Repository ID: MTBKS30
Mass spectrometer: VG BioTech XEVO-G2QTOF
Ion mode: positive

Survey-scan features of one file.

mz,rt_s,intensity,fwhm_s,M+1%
112.018,125,1.3e2,1,-
156.965,125,1.1e2,1,-
171.992,125,1.8e2,5,-
184.983,125,1.5e2,2,-
113.059,125,1.4e2,2,-
154.994,125,1.1e2,1,-
199.989,125,1.1e2,3,-
182.988,126,1.4e2,2,-
209.048,126,1.4e2,2,-
129.018,126,3.7e2,7,-
382.187,126,3.4e2,1,-
539.138,126,2.2e2,2,-
110.021,126,1.6e2,1,-
308.092,126,1.5e2,1,-
310.190,126,1.4e2,2,-
149.930,126,1.3e2,4,-
113.965,126,1.2e2,4,-
209.040,126,1.9e2,1,-
147.929,126,1.3e2,4,-
186.958,127,2.5e2,3,-
272.079,127,1.9e2,2,-
148.060,127,1.8e2,2,-
341.127,127,1.7e2,3,-
110.017,127,1.6e2,5,-
438.181,127,1.3e2,2,-
156.969,127,1.2e2,2,-
181.072,127,1.2e2,4,-
234.114,127,1.2e2,2,-
157.010,127,1.9e2,1,-
382.183,128,3.4e2,4,-
88.112,128,2.2e2,3,-
287.137,128,1.8e2,3,-
157.998,128,1.4e2,2,-
182.988,128,1.3e2,5,-
411.076,128,2.4e2,2,-
489.209,128,1.9e2,1,-
127.070,128,3.5e2,6,-
181.063,128,2.9e2,4,-
150.074,128,2.0e2,3,-
127.571,129,1.6e2,2,-
181.047,129,1.5e2,6,-
467.043,129,1.5e2,6,-
157.047,129,1.7e2,2,-
353.088,130,1.8e2,6,-
489.205,130,1.5e2,2,-
371.098,130,1.4e2,6,-
390.137,130,1.4e2,2,-
139.038,130,1.7e2,3,-
426.023,131,2.1e2,6,-
373.112,131,1.3e2,6,-
125.062,132,2.4e2,3,-
247.133,132,1.8e2,3,-
151.033,132,1.4e2,4,-
202.950,133,3.5e2,5,-
157.013,133,1.2e2,7,-
125.065,134,2.2e2,4,-
149.023,134,1.1e2,4,-
157.051,134,1.6e2,4,-
138.054,135,3.6e2,3,-
209.089,135,2.0e2,5,-
184.978,135,1.4e2,4,-
129.054,135,1.1e2,3,-
167.068,135,1.2e2,4,-
107.048,136,1.3e2,4,-
538.195,136,2.6e2,2,-
103.053,136,2.2e2,3,-
242.980,136,1.5e2,2,-
121.064,137,2.2e2,3,-
135.569,137,1.6e2,2,-
361.134,137,1.3e2,2,-
186.954,138,3.6e2,6,-
154.990,138,1.5e2,4,-
237.087,138,3.8e2,4,-
158.072,138,3.1e2,5,-
291.953,138,1.5e2,4,-
202.950,139,3.5e2,8,-
139.005,139,1.9e2,4,-
168.066,139,1.7e2,4,-
147.932,139,1.3e2,6,-
110.019,139,2.8e2,6,-
171.151,139,1.8e2,5,-
130.054,139,1.6e2,5,-
129.020,141,2.9e2,4,-
148.059,141,1.6e2,5,-
158.003,141,2.1e2,5,-
184.983,141,1.3e2,3,-
221.089,142,2.4e2,4,-
141.958,142,2.9e2,14,-
169.972,142,1.5e2,5,-
606.247,142,1.4e2,3,-
219.133,142,1.9e2,2,-
359.091,142,1.6e2,3,-
96.960,142,1.2e2,1,-
308.093,143,1.2e2,3,-
199.987,143,2.0e2,4,-
385.112,143,1.7e2,1,-
156.967,143,1.2e2,7,-
169.976,143,2.8e2,8,-
139.037,143,1.7e2,5,-
279.133,143,1.4e2,3,-
169.049,143,1.3e2,3,-
186.957,144,2.2e2,9,-
158.082,144,1.9e2,8,-
619.258,144,1.8e2,2,-
193.069,144,2.5e2,3,-
175.057,144,1.8e2,5,-
159.962,144,1.5e2,3,-
184.095,144,3.5e2,2,-
150.049,144,1.5e2,3,-
171.989,144,1.4e2,3,-
153.054,145,1.5e2,6,-
151.035,145,1.4e2,4,-
149.928,145,1.3e2,5,-
308.086,145,1.2e2,9,-
126.072,145,1.2e2,3,-
265.118,146,1.9e2,4,-
166.089,147,1.7e2,5,-
371.097,147,1.6e2,8,-
153.058,147,1.5e2,6,-
355.101,147,3.7e2,5,-
373.118,147,1.9e2,3,-
709.197,147,1.4e2,2,-
157.048,148,2.0e2,4,-
111.019,148,3.1e2,11,-
159.966,148,1.3e2,6,-
141.958,150,3.6e2,9,-
110.020,150,2.9e2,3,-
113.963,150,2.0e2,6,-
186.962,150,2.0e2,4,-
199.987,150,1.8e2,5,-
156.966,150,1.4e2,7,-
166.085,150,1.2e2,5,-
111.981,150,1.2e2,4,-
99.079,150,1.2e2,4,-
236.147,150,3.0e2,2,-
112.017,150,1.5e2,4,-
151.038,150,1.4e2,6,-
94.045,150,1.3e2,3,-
182.979,151,1.9e2,4,-
605.226,151,1.8e2,2,-
154.991,151,1.9e2,4,-
646.251,151,1.4e2,4,-
130.010,151,1.2e2,4,-
206.038,152,2.7e2,2,-
96.960,152,1.3e2,4,-
242.981,152,1.3e2,2,-
153.053,153,2.9e2,3,-
954.348,153,1.7e2,3,-
139.001,153,1.9e2,2,-
135.103,153,1.6e2,2,-
339.046,153,1.4e2,3,-
122.099,153,1.1e2,2,-
155.073,154,1.3e2,2,-
159.960,154,1.1e2,2,-
335.105,154,3.1e2,2,-
646.271,154,2.3e2,2,-
281.098,154,1.6e2,1,-
212.068,154,1.1e2,2,-
646.248,154,2.4e2,1,-
154.987,154,1.8e2,1,-
105.071,154,1.4e2,1,-
169.977,154,3.1e2,3,-
454.203,154,1.1e2,2,-
139.037,155,2.6e2,2,-
199.983,155,1.2e2,2,-
177.049,155,3.0e2,2,-
202.953,155,2.4e2,2,-
140.069,155,1.3e2,1,-
184.980,155,1.6e2,1,-
954.335,155,1.6e2,1,-
413.082,155,1.5e2,4,-
822.312,155,1.4e2,2,-
157.013,155,1.3e2,1,-
646.260,155,3.4e2,1,-
355.107,155,1.7e2,2,-
984.338,155,3.5e2,2,-
985.354,155,2.9e2,2,37
454.193,155,2.2e2,1,-
149.929,156,1.2e2,2,-
182.984,156,2.8e2,3,-
157.010,156,2.0e2,2,-
113.963,156,1.9e2,4,-
954.351,156,1.8e2,2,-
646.273,156,3.4e2,1,-
147.933,156,1.2e2,2,-
646.245,156,2.9e2,3,-
146.116,156,2.4e2,3,-
129.015,156,2.0e2,2,-
241.620,156,1.7e2,3,-
852.299,157,1.8e2,5,-
322.153,157,1.7e2,2,-
822.300,157,1.6e2,3,-
277.102,157,1.2e2,2,-
308.088,157,2.7e2,1,-
202.951,157,3.2e2,2,-
322.146,157,2.4e2,5,-
647.255,157,2.0e2,5,-
474.106,157,2.0e2,2,-
193.074,157,1.3e2,2,-
195.062,157,1.3e2,1,-
